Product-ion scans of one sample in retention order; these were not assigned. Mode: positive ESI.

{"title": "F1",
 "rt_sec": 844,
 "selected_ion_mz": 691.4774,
 "peak_mz": [158.9656, 195.0965, 203.1299, 218.9194, 467.3691, 474.9328, 687.5422, 689.4834, 689.5241, 691.4722],
 "rel_int": [18, 12, 12, 23, 15, 14, 13, 14, 14, 100]}

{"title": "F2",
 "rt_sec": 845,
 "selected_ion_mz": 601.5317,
 "peak_mz": [135.0015, 157.9952, 186.1234, 220.0538, 264.1920, 265.9579, 282.9520, 396.9176, 582.4869, 601.5278],
 "rel_int": [22, 9, 10, 10, 10, 10, 9, 14, 11, 100]}

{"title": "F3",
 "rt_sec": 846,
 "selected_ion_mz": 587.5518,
 "peak_mz": [135.0008, 226.9503, 250.1855, 270.9771, 285.1725, 368.0403, 547.3273, 558.0273, 585.4641, 587.5472],
 "rel_int": [26, 17, 10, 11, 11, 12, 12, 10, 16, 100]}

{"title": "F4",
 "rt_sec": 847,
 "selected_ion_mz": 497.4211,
 "peak_mz": [158.9663, 226.9524, 227.9559, 277.8003, 362.9245, 430.9150, 455.1369, 494.5690, 495.5716, 497.4163],
 "rel_int": [4, 47, 6, 4, 6, 4, 4, 7, 6, 100]}

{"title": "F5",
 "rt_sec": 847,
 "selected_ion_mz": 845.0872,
 "peak_mz": [226.9503, 270.9797, 336.9277, 353.9035, 466.0366, 605.9027, 778.5059, 842.6308, 843.5731, 845.0817],
 "rel_int": [24, 39, 21, 17, 19, 18, 26, 35, 21, 100]}

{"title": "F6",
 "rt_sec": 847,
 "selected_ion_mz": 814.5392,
 "peak_mz": [135.1042, 136.1184, 150.1266, 226.9473, 270.9796, 309.1307, 309.9886, 456.8751, 812.5574, 814.5344],
 "rel_int": [12, 13, 100, 14, 18, 13, 13, 13, 13, 65]}

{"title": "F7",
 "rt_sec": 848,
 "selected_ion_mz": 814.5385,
 "peak_mz": [129.9873, 135.0019, 150.1278, 151.1345, 218.9186, 316.9366, 317.9862, 383.2172, 791.5256, 814.5321],
 "rel_int": [15, 17, 100, 26, 14, 16, 18, 15, 15, 84]}

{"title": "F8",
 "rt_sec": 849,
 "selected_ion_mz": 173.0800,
 "peak_mz": [130.0665, 132.9604, 135.1041, 143.1160, 148.9858, 150.9730, 158.9722, 160.0943, 173.0781],
 "rel_int": [9, 8, 16, 11, 8, 4, 4, 12, 100]}

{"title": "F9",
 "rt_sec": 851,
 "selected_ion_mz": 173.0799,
 "peak_mz": [130.1573, 132.9604, 133.9306, 135.1055, 143.0755, 146.0806, 146.0979, 148.9803, 150.9926, 173.0789],
 "rel_int": [7, 9, 6, 9, 10, 7, 8, 14, 6, 100]}

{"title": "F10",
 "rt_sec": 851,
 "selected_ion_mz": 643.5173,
 "peak_mz": [134.0957, 136.1127, 216.9243, 232.8995, 341.2044, 355.1961, 359.2263, 640.0493, 641.5239, 643.5078],
 "rel_int": [17, 27, 33, 18, 17, 17, 20, 18, 26, 100]}

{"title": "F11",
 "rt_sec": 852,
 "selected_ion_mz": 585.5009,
 "peak_mz": [135.0053, 226.9514, 247.1782, 256.2276, 266.1705, 311.9238, 329.1987, 362.9294, 447.9043, 585.4936],
 "rel_int": [13, 19, 45, 10, 27, 12, 9, 17, 11, 100]}

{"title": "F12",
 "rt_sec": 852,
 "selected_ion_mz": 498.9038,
 "peak_mz": [150.1234, 158.9613, 226.9511, 270.9994, 333.3171, 362.9221, 363.9249, 496.3831, 496.5259, 496.5797],
 "rel_int": [14, 12, 100, 10, 12, 24, 12, 11, 11, 20]}

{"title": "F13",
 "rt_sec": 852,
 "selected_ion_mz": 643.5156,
 "peak_mz": [136.1138, 226.9493, 270.9803, 343.2179, 359.2138, 437.8708, 640.5336, 641.4142, 641.5286, 643.5137],
 "rel_int": [17, 13, 12, 14, 23, 13, 12, 25, 15, 100]}

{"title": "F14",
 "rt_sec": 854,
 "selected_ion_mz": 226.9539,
 "peak_mz": [97.1137, 114.9601, 128.1445, 143.1566, 145.9561, 158.9648, 167.1780, 208.1650, 210.1163, 215.1133],
 "rel_int": [50, 45, 50, 39, 49, 100, 40, 41, 51, 41]}

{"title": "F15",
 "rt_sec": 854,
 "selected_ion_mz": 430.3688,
 "peak_mz": [158.9643, 161.0164, 218.9246, 226.9506, 227.9558, 260.0389, 294.9269, 401.3959, 428.3087, 430.3626],
 "rel_int": [24, 8, 5, 100, 6, 5, 8, 5, 11, 87]}

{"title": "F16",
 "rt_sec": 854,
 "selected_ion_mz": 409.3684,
 "peak_mz": [135.0023, 158.9648, 175.9570, 186.1316, 216.9210, 270.9780, 285.2498, 371.2085, 407.1902, 409.3643],
 "rel_int": [18, 7, 7, 8, 6, 13, 8, 6, 13, 100]}

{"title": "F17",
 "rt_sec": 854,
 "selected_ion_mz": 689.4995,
 "peak_mz": [135.0039, 176.0599, 200.9553, 216.9250, 257.1075, 362.9345, 434.2567, 487.3217, 517.3856, 689.4952],
 "rel_int": [13, 13, 27, 15, 13, 14, 18, 17, 19, 100]}

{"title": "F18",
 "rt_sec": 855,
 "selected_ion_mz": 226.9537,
 "peak_mz": [98.9600, 100.0738, 102.9612, 116.9509, 158.9629, 167.1422, 167.1779, 168.1417, 168.1804, 184.2028],
 "rel_int": [42, 37, 44, 35, 39, 34, 38, 38, 47, 100]}

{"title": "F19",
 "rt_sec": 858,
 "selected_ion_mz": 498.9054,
 "peak_mz": [158.9673, 216.9299, 217.1908, 226.9508, 254.2784, 362.9252, 363.0560, 430.9108, 452.8430, 496.5523],
 "rel_int": [24, 12, 12, 100, 11, 56, 11, 11, 11, 13]}

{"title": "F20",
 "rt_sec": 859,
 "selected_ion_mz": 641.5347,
 "peak_mz": [135.0004, 226.9565, 269.2201, 339.1889, 359.2214, 477.2001, 574.3839, 639.3954, 639.5058, 641.5308],
 "rel_int": [13, 19, 14, 23, 19, 13, 14, 17, 41, 100]}

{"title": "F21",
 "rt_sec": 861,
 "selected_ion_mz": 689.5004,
 "peak_mz": [148.9407, 150.1235, 200.9555, 405.2253, 430.9207, 517.3871, 518.3887, 686.4405, 687.1208, 689.4955],
 "rel_int": [7, 8, 9, 10, 7, 14, 12, 8, 9, 100]}

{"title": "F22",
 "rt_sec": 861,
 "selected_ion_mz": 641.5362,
 "peak_mz": [158.9618, 226.9497, 255.1426, 283.2602, 340.2051, 439.2208, 623.7764, 639.4061, 639.5104, 641.5287],
 "rel_int": [14, 12, 8, 14, 9, 13, 9, 10, 31, 100]}

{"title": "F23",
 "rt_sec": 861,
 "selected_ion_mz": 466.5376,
 "peak_mz": [129.9840, 135.0020, 137.0022, 187.0833, 197.9761, 226.9462, 242.2813, 265.9661, 270.9804, 466.5344],
 "rel_int": [8, 7, 7, 7, 9, 8, 7, 15, 17, 100]}

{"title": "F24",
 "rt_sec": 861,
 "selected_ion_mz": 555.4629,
 "peak_mz": [216.9275, 226.9487, 265.9615, 268.9656, 282.3099, 284.9119, 418.8589, 486.8961, 553.4412, 555.4591],
 "rel_int": [13, 9, 10, 11, 11, 11, 10, 9, 12, 100]}

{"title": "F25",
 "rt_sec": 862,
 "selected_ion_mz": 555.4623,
 "peak_mz": [158.9634, 161.0191, 200.9584, 216.9250, 226.9545, 352.9005, 552.6254, 553.3321, 553.4448, 555.4583],
 "rel_int": [8, 5, 7, 9, 6, 5, 9, 5, 8, 100]}

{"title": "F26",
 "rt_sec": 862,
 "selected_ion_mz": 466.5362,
 "peak_mz": [158.9682, 226.9529, 227.9471, 242.2897, 265.9613, 315.0128, 393.2011, 451.8275, 463.3600, 466.5318],
 "rel_int": [10, 9, 8, 8, 8, 9, 9, 11, 20, 100]}

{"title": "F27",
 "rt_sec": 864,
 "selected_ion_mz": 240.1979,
 "peak_mz": [107.0862, 114.0891, 121.1068, 125.0923, 163.1482, 181.1591, 200.8962, 222.1855, 226.1417, 240.1954],
 "rel_int": [4, 4, 6, 9, 7, 7, 5, 13, 5, 100]}

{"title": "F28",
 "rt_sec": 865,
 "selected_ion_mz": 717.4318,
 "peak_mz": [137.0954, 158.9628, 226.9556, 441.2228, 497.2726, 498.2803, 575.5046, 583.8906, 651.4336, 717.4222],
 "rel_int": [32, 42, 26, 25, 70, 25, 43, 39, 22, 100]}

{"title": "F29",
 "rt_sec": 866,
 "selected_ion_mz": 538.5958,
 "peak_mz": [129.9827, 130.9921, 135.0026, 158.9658, 199.1062, 265.9567, 284.2914, 336.9273, 404.9072, 536.5768],
 "rel_int": [14, 12, 13, 21, 14, 19, 29, 27, 14, 100]}

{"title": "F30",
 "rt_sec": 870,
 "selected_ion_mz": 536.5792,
 "peak_mz": [135.0007, 262.2486, 265.9583, 284.2880, 419.9757, 488.5003, 534.3321, 534.4556, 534.7002, 536.5762],
 "rel_int": [13, 20, 16, 32, 12, 11, 14, 13, 12, 100]}

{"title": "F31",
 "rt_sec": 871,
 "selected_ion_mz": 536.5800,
 "peak_mz": [158.9608, 183.1165, 265.9705, 285.3003, 296.3333, 330.8364, 398.8283, 437.9706, 493.9959, 536.5753],
 "rel_int": [8, 9, 11, 8, 9, 8, 8, 9, 9, 100]}

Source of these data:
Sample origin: Actinomyces naeslundii
Acquired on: maXis
This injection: material: bacterial culture extract; medium: SHI medium
Title: Actinomyces naeslundi oral isolate
Tags: oral bacteria lcms
